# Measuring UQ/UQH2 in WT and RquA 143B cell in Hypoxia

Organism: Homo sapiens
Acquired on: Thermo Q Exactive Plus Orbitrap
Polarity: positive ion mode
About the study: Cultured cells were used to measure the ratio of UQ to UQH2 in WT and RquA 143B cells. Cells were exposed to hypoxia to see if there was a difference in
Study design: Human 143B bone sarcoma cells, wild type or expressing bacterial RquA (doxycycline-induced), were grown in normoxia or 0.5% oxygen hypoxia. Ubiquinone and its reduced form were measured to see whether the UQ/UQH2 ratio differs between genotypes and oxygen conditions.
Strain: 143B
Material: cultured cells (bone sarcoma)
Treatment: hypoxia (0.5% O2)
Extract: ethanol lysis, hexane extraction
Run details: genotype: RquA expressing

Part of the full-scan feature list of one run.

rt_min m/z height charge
9.72 813.693 3.7e6 -
9.72 690.512 1.2e6 1
9.72 754.570 9.4e5 1
9.72 778.563 6.6e5 1
9.72 844.684 5.2e5 -
9.72 707.555 4.1e5 -
9.72 807.056 2.7e5 -
9.72 792.024 2.4e5 -
9.72 832.581 2.3e5 1
9.72 816.059 1.9e5 -
9.72 804.061 1.9e5 -
9.72 808.590 1.3e6 1
9.72 782.583 8.9e5 1
9.72 796.060 4.9e5 -
9.72 776.025 4.2e5 -
9.72 730.578 4.1e5 -
9.72 806.453 3.1e5 -
9.72 798.027 2.3e5 -
9.72 805.039 2.2e5 -
9.72 805.602 2.2e5 -
9.73 605.548 1.1e6 1
9.73 784.022 2.6e5 -
9.73 772.008 2.4e5 -
9.73 777.014 2.2e5 -
9.73 757.581 1.9e5 -
9.73 763.033 1.8e5 -
9.73 805.433 6.4e5 -
9.73 717.560 5.7e5 -
9.73 823.464 5.4e5 1
9.73 849.515 4.8e5 1
9.73 817.694 4.2e5 -
9.73 795.048 3.1e5 -
9.73 755.032 3.0e5 -
9.73 800.053 2.8e5 -
9.73 762.042 2.7e5 -
9.73 861.468 2.4e5 -
9.73 820.066 2.4e5 1
9.73 890.527 2.2e5 -
9.73 773.015 2.1e5 -
9.73 817.064 2.1e5 -
9.73 775.041 5.3e5 -
9.73 783.573 4.3e5 -
9.73 804.469 4.1e5 -
9.73 785.017 4.0e5 1
9.73 806.055 3.1e5 -
9.73 798.037 2.5e5 -
9.73 862.478 2.4e5 -
9.73 888.503 2.1e5 -
9.73 841.703 2.1e5 -
9.73 824.448 3.4e5 -
9.73 810.075 2.9e5 -
9.73 819.065 2.7e5 -
9.73 801.057 2.7e5 -
9.73 863.494 2.7e5 1
9.73 774.049 2.3e5 -
9.73 790.045 2.2e5 -
9.73 782.049 4.0e5 -
9.73 783.045 3.3e5 -
9.73 795.061 3.2e5 -
9.73 832.594 2.8e5 -
9.73 799.048 2.4e5 -
9.73 876.523 1.8e5 -
9.74 776.532 3.6e5 -
9.74 808.075 3.1e5 -
9.74 754.036 2.3e5 -
9.74 809.082 3.5e5 -
9.74 890.519 2.6e5 1
9.74 846.481 2.1e5 -
9.74 792.015 2.1e5 -
9.74 837.499 1.8e5 -
9.74 774.616 3.8e6 -
9.74 779.555 3.9e5 2
9.74 794.049 2.7e5 -
9.74 802.503 2.7e5 -
9.74 781.045 2.7e5 -
9.74 840.671 2.4e5 -
9.74 803.067 2.2e5 -
9.74 769.044 2.2e5 -
9.74 848.648 2.1e5 -
9.74 851.509 2.0e5 1
9.74 763.041 1.8e5 -
9.74 848.496 3.4e5 -
9.74 822.466 3.4e5 -
9.74 788.053 2.9e5 -
9.74 887.508 2.7e5 1
9.74 761.039 2.6e5 -
9.74 802.065 2.4e5 -
9.74 841.482 1.8e5 -
9.74 815.708 2.3e6 1
9.74 777.032 1.9e5 -
9.75 861.641 2.4e5 -
9.75 748.531 6.6e6 -
9.75 817.721 4.9e5 -
9.75 848.666 2.1e5 -
9.76 707.556 3.7e5 -
9.77 717.548 5.3e5 -
9.77 828.689 1.9e5 -
9.77 776.649 4.0e5 -
9.78 748.625 2.5e6 -
9.79 707.578 3.4e5 -
9.79 861.625 1.9e5 -
9.82 776.644 3.1e5 -
9.83 717.549 3.9e5 -
9.83 707.578 2.6e5 -
9.86 776.643 2.6e5 -
9.87 717.532 3.5e5 -
9.89 717.548 3.1e5 -
9.90 717.528 3.2e5 -
9.93 717.529 3.1e5 -
9.93 776.640 2.5e5 -
9.93 707.576 2.2e5 -
9.94 776.627 2.2e5 -
9.95 717.528 3.2e5 -
9.95 790.558 2.2e5 -
9.97 776.625 2.2e5 -
